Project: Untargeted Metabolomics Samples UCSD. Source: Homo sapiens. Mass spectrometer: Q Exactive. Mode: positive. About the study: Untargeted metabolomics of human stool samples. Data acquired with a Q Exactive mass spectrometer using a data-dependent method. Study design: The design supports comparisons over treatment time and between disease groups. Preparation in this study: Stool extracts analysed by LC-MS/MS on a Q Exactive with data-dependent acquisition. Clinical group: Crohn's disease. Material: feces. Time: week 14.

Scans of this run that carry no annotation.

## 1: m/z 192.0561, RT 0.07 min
other peaks at m/z 87.044, 87.092, 107.960, 123.965, 128.020, 149.014, 152.033, 167.024, 171.038, 179.036, 192.057.
main peaks at m/z 151.029, 153.028, 169.040.

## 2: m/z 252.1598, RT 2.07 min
other peaks at m/z 74.071, 84.081, 86.097, 87.044, 91.892, 114.092, 137.945, 148.112, 165.862, 179.118, 197.118, 208.097.
main peaks at m/z 139.123, 252.160.

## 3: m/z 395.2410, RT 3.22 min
other peaks at m/z 191.058, 240.074, 357.949.
main peaks at m/z 70.066, 80.034, 93.920, 116.071, 121.029, 272.153, 310.160, 329.029, 339.026, 377.281, 395.241.

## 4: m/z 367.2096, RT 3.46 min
other peaks at m/z 86.097, 91.890, 91.892, 92.948, 120.020, 125.097, 208.097, 350.233.
main peaks at m/z 90.977, 367.209.

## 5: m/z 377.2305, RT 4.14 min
other peaks at m/z 72.081, 81.070, 86.097, 91.890, 91.892, 93.070, 99.031, 113.060, 150.948, 175.112, 184.230, 360.253, 368.323.
main peaks at m/z 377.230.

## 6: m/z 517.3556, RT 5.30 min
other peaks at m/z 61.948, 86.097, 91.891, 92.006, 95.086, 219.274, 315.263, 329.262, 392.091, 403.695, 442.144, 485.217.
main peaks at m/z 90.977, 517.353.

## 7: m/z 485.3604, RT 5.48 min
other peaks at m/z 53.929, 64.978, 79.938, 83.086, 85.986, 89.060, 90.933, 90.977, 163.018, 187.037, 198.825, 379.861, 467.053.
main peaks at m/z 485.361.

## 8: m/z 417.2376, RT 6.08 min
other peaks at m/z 69.070, 87.005, 91.892, 119.086, 120.089, 137.060, 165.091, 180.918, 274.029, 312.086, 317.206, 337.206, 355.216.
main peaks at m/z 417.238.

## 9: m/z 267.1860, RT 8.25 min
other peaks at m/z 69.070, 83.086, 91.891, 97.101, 166.065, 184.096, 200.863, 211.124, 226.253, 226.952.
main peaks at m/z 90.977, 158.964, 183.092, 267.186.

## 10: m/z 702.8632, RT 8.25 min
other peaks at m/z 104.097, 227.955, 251.751, 267.311, 294.939, 362.926, 421.396, 430.915, 547.023, 653.201, 687.048.
main peaks at m/z 90.977, 158.964, 226.952.

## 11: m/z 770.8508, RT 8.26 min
other peaks at m/z 91.890, 95.881, 162.157, 227.955, 362.927, 363.931, 407.325, 430.914, 505.414, 643.293, 746.503.
main peaks at m/z 90.977, 158.964, 226.952.

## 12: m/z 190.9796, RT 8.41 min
other peaks at m/z 82.014, 100.025, 107.960, 121.966, 123.965, 126.972, 140.952, 146.030, 151.036, 167.964.
main peaks at m/z 105.963, 110.009, 128.020, 149.953.

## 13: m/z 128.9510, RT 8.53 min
other peaks at m/z 77.001, 84.081, 86.007, 88.953, 96.009, 110.020, 111.969, 112.967.
main peaks at m/z 77.999, 87.004, 113.964.

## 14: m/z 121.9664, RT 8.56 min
other peaks at m/z 61.008, 62.930, 100.024, 103.956, 121.966.
main peaks at m/z 56.965, 70.013, 79.018, 88.023.

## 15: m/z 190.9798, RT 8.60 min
other peaks at m/z 100.024, 103.956, 146.030, 148.977, 151.036, 166.982, 167.964.
main peaks at m/z 105.963, 107.960, 110.009, 121.966, 123.965, 128.020, 149.953.
